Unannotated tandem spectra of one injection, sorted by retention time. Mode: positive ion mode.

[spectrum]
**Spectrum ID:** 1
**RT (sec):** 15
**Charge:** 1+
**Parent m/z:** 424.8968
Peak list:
90.977|100;220.935|53;288.923|30;311.001|4;257.780|4;264.097|4;
91.866|4;158.963|3;281.927|3;371.174|3;198.125|3

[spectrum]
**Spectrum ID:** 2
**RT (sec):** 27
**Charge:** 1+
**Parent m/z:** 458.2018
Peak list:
458.197|100;440.188|11;160.035|11;428.191|10;224.101|10;317.825|7;
129.103|6;131.082|6;164.957|6;193.883|6;62.919|6;71.022|5

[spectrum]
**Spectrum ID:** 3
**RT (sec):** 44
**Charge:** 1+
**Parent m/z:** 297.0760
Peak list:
84.960|100;297.076|92;102.971|11;279.066|8;275.098|6;91.867|5;
228.080|4;72.083|4;220.952|4;53.048|4;72.007|4;58.000|3

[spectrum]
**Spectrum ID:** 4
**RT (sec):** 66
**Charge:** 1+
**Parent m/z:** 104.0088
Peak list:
97.008|100;78.997|20;84.960|15;99.003|8;60.987|8;56.965|5;
58.066|4

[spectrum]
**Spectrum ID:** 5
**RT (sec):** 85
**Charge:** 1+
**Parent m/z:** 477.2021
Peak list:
299.092|100;84.960|43;317.103|30;271.096|17;281.080|8;102.971|5;
289.106|5;253.087|4;322.108|3

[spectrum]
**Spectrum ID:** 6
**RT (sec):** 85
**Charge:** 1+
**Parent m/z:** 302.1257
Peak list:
279.110|100;180.041|33;302.124|23;70.065|17;162.031|15;151.124|7;
280.114|6;218.094|5;88.953|5;277.113|5;84.081|5;261.125|4;
259.104|4;183.052|4;278.118|4;212.908|4;283.111|4;289.945|4;
57.027|3;61.971|3

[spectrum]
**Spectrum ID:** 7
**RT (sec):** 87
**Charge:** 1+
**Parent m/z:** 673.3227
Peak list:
299.092|100;317.102|33;84.960|27;281.081|10;271.098|9;464.021|9;
145.053|8;634.119|8

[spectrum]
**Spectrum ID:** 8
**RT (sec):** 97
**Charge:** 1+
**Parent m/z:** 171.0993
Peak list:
148.977|100;171.099|71;130.967|49;89.940|25;107.951|19;125.961|14;
72.045|6;89.071|5;56.965|5;83.049|4;70.065|4;72.938|3;
119.943|3;86.096|3;71.930|3

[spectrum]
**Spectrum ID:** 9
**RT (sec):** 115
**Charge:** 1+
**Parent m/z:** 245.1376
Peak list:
245.136|100;227.118|32;85.029|17;199.123|8;181.097|7;91.864|4;
243.063|3;91.869|3;62.938|3;54.083|2

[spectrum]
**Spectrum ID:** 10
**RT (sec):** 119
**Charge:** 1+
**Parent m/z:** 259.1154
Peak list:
259.115|100;84.044|24;120.081|10;130.050|8;230.129|7

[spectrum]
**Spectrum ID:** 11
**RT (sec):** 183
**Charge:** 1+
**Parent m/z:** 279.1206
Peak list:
279.121|100;191.104|12;233.115|4;234.085|3;70.065|3;88.883|3;
91.865|3

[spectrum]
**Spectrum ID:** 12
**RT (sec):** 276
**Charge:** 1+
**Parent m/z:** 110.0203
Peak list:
87.004|100;77.999|12;96.009|10;72.937|4;86.006|4;88.004|3;
67.055|3

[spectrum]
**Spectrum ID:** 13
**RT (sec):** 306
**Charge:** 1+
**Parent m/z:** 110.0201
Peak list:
87.004|100;77.999|14;96.009|9;67.055|4;86.007|4;81.070|4;
88.004|3;72.937|3

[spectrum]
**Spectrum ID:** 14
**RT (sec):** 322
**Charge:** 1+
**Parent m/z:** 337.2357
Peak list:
337.235|100;136.076|21;136.053|18;182.082|12;64.978|10;124.112|10;
165.055|10;83.086|7;199.912|6;149.951|5

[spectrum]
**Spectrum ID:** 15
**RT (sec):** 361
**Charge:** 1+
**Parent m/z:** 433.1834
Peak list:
405.162|100;387.151|17;423.171|12;406.167|9;122.158|6;84.096|6;
149.849|6;231.938|5;77.945|5;54.982|5;97.087|5;56.026|4

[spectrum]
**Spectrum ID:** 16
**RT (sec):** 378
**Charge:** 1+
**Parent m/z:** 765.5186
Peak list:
299.153|100;523.330|63;281.142|33;317.164|23;255.163|14;273.175|11;
524.334|7;245.142|7;271.158|5;322.171|4;278.285|4;227.133|4;
300.154|4;161.049|4;230.099|3

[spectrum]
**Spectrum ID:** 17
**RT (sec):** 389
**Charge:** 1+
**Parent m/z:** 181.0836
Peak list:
116.972|100;56.965|49;139.988|27;123.042|26;97.991|16;181.084|16;
140.069|12;123.080|12;98.961|8;150.007|6;57.935|6;116.001|6;
89.053|5

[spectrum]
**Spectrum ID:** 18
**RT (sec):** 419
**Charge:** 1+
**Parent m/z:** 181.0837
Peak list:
116.972|100;56.965|31;139.988|27;123.042|19;97.991|12;116.002|7;
98.961|7;181.085|7;148.962|5;140.069|5;123.081|4;57.935|4;
91.868|4

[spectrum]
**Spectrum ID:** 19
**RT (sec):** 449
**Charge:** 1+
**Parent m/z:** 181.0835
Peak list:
116.972|100;139.988|27;123.042|15;56.965|8;181.084|8;57.935|7;
98.961|5

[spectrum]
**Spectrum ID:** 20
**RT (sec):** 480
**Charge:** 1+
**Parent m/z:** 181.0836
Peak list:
116.972|100;139.988|30;123.041|14;181.084|9;57.935|7;98.961|7;
123.081|4

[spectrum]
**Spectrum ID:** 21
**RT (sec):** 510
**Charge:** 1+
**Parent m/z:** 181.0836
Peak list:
116.972|100;139.988|27;123.042|12;181.085|10;98.961|6;148.962|5;
57.935|5;113.963|3

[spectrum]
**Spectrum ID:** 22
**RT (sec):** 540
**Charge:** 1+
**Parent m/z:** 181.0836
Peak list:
116.972|100;139.988|22;123.042|12;181.085|6;57.935|6;113.964|6;
123.081|4

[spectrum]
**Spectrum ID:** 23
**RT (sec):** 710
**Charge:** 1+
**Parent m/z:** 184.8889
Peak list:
184.889|100;142.999|14;171.957|6;167.035|6;63.996|6

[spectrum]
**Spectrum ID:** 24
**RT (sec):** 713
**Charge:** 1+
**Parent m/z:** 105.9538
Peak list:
64.928|100;97.008|56;78.997|15;65.941|10;60.987|10;99.003|5;
84.010|4;63.928|4;56.965|4;62.898|3;62.930|3;86.931|3;
79.054|3

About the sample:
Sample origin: Pseudomonas psychrophila
Instrument: Q Exactive
Preparation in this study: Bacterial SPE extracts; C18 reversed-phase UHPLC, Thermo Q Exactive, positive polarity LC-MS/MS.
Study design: Extracts of Pseudomonas psychrophila isolates from cheese were profiled by untargeted LC-MS/MS. Some cultures were grown with added iron (3 mM Fe), alongside blanks and standard mixes.
Run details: method: C18 RP, positive, Q Exactive
Study: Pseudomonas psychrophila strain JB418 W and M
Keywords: bacteria, cheese culture
